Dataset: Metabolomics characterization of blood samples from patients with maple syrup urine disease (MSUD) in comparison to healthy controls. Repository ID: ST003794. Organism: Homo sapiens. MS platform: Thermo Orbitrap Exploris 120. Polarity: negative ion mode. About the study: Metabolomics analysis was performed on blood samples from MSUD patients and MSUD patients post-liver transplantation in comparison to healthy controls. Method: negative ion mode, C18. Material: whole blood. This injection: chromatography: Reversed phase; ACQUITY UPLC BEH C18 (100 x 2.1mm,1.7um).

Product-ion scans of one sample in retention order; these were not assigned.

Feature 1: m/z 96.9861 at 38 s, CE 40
78.9580 100

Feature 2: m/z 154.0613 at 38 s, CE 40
78.9579 47
93.0449 3
94.9242 3
96.9688 100
111.0191 2
136.9167 18
137.0355 3
154.0614 7

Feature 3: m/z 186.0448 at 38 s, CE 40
65.9435 1
71.0127 5
78.9579 27
84.8932 1
96.0411 2
96.9685 84
101.0722 1
114.0232 24
114.9932 2
114.9976 1
115.0196 100
116.0228 3
128.0338 13
148.9661 4
149.9678 2
151.0247 4
186.0448 44

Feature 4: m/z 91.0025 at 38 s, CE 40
79.6739 100

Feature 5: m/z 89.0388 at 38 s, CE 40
71.0127 100
87.0076 95

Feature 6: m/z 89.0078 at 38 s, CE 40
71.0127 100
87.0077 96

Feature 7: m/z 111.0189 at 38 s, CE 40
78.9578 24
111.0191 100

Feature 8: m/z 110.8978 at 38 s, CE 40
78.9581 89
110.8984 100

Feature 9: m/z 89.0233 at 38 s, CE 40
71.0127 3
87.0076 2
89.0233 100

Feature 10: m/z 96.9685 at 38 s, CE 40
78.9580 100
96.9691 16

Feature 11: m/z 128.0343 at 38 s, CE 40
61.1743 3
82.0292 3
88.0390 17
128.0343 100

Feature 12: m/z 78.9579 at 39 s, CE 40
78.9175 1
78.9580 100
78.9791 1

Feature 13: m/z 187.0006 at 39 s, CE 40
71.0128 3
78.9580 19
88.0386 2
96.9685 53
113.0342 2
114.0199 2
115.0197 100
116.0233 4
128.0328 3
131.0454 4
143.0506 1
148.9674 3
150.9637 1
151.0251 3
186.9968 1

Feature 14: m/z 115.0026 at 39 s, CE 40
71.0126 10
73.0286 40
75.9071 4
99.9246 100

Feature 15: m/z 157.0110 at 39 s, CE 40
78.9579 50
89.0233 69
96.9689 100
98.9723 3
122.8930 4
125.8725 19
129.0031 7
138.9138 19

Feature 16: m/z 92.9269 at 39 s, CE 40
87.3134 1
92.9269 100

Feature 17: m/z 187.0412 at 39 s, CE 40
71.0126 2
78.9580 10
96.9685 29
115.0197 55
115.0410 1
116.0236 2
128.0340 2
131.0450 2
143.0514 1
148.9670 1
150.9622 1
151.0254 2
187.0413 100

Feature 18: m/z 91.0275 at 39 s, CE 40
91.0277 100

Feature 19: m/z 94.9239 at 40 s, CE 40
78.9580 100
94.9240 3

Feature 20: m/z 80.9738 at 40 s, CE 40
72.0993 91
80.9717 100

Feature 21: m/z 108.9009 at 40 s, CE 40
65.1032 33
78.9583 79
79.1284 33
82.3441 29
108.9010 100

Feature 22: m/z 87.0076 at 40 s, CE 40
71.0128 100
72.9919 6
87.0078 83

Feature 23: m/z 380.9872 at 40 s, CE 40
78.9578 100
96.9684 69
111.0198 12
138.9783 10
302.0007 21
323.0267 75
345.0081 54
367.0975 11
380.9856 11

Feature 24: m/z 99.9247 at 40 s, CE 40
99.9246 100

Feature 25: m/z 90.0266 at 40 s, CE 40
65.0129 1
72.0162 3
88.0120 2
90.0267 100

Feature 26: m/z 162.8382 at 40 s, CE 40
68.0329 1
80.0547 1
89.0233 49
90.0267 1
96.9688 3
104.0343 1
128.0340 2
147.0444 3
162.8384 100

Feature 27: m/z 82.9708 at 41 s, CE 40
65.7428 100

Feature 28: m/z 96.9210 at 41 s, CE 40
78.9580 100

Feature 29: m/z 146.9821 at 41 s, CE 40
89.0233 100
90.0270 4
92.9584 2
94.9560 1
129.0173 2
144.9542 7

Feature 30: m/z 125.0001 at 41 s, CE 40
89.0229 100
107.5080 53

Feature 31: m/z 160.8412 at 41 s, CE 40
74.0230 2
89.0232 16
104.0344 2
160.8413 100

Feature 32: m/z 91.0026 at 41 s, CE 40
53.2124 100

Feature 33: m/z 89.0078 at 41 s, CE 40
71.0127 100
87.0076 81

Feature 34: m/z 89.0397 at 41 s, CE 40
71.0127 100
87.0076 87
89.0435 75

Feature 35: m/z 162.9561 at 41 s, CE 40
56.8945 2
78.9581 3
89.0233 100
90.0272 3
96.9686 8
147.0449 4

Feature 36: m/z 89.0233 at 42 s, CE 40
71.0127 3
87.0077 2
89.0234 100

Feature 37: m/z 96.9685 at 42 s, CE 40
78.9580 100
96.9693 15

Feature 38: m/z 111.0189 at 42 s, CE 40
61.8887 3
78.9576 9
111.0190 100

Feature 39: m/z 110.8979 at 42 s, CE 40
78.9574 72
110.8978 100

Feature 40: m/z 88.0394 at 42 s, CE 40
71.0128 100
72.0163 3
72.9922 10
88.0394 8

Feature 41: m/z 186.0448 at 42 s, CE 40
71.0126 4
78.9579 17
96.9685 53
114.0234 25
114.9937 1
115.0197 100
116.0235 2
128.0342 10
143.0490 1
148.9675 2
151.0253 4
186.0449 43

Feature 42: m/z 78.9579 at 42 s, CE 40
78.9175 1
78.9369 1
78.9580 100
78.9800 1

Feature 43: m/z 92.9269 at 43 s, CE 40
58.3071 2
92.9269 100

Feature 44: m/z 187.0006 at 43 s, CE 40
71.0125 4
78.9579 19
88.0391 1
89.0226 1
96.9686 51
96.9889 1
114.0213 1
114.9870 1
115.0197 100
115.0401 2
115.0463 2
115.9194 1
116.0235 4
128.0341 3
131.0459 1
143.0500 1
148.9659 2
151.0260 4

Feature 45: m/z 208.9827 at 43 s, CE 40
77.9266 2
78.9579 47
89.0233 58
92.9267 5
96.9694 100
107.9725 2
120.9528 2
131.0816 3
135.0303 3
151.0254 12
180.9577 2
190.9719 3
208.9838 11

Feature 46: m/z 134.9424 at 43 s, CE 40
65.0132 5
66.0087 1
78.9577 3
92.0244 100
93.0284 4
96.9684 1
99.9246 3
133.0150 3

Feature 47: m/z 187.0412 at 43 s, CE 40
71.0128 3
78.9580 12
88.0391 1
96.9685 37
114.9936 1
115.0197 57
116.0232 1
128.0347 1
131.0445 1
143.0530 1
148.9667 2
151.0243 3
187.0413 100

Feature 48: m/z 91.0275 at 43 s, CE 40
65.0128 5
68.6590 3
78.2293 4
91.0276 100

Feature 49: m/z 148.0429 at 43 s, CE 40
67.0023 4
89.0233 100
90.0267 14

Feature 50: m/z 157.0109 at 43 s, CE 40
78.9580 50
89.0233 74
90.0265 3
96.9689 100
112.8594 2
122.8931 7
125.8724 24
129.0040 11
138.9139 15

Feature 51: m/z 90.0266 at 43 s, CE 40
65.0132 1
72.0161 3
88.0109 2
90.0267 100

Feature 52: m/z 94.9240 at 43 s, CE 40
78.9580 100
94.9240 2

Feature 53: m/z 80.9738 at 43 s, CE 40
72.4641 100

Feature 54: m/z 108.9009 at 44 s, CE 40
68.4267 46
78.9578 68
79.8038 46
108.9013 100

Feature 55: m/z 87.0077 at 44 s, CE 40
67.7351 2
71.0128 100
72.9920 9
87.0077 77

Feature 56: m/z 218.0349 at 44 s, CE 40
78.9578 91
89.0234 53
98.9728 15
129.8668 72
168.0423 100

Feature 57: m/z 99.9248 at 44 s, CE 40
69.1121 2
99.9248 100

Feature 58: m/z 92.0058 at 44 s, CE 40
50.5524 55
56.0029 48
65.0131 100

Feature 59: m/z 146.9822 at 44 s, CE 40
89.0233 100
90.0265 3
92.9585 2
94.9564 2
103.0575 1
129.0177 2
144.9537 8

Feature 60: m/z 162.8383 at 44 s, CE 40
89.0233 49
96.9686 4
128.0329 1
147.0438 2
162.8383 100

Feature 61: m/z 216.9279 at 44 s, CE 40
74.0233 3
78.9580 60
88.0402 2
89.0232 56
90.0258 3
96.9208 4
96.9694 100
96.9899 3
127.8699 3
129.8662 8
168.0430 10
173.0927 6
198.9187 19

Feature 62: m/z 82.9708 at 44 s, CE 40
57.0904 100

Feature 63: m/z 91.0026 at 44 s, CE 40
65.0136 100
73.0166 60
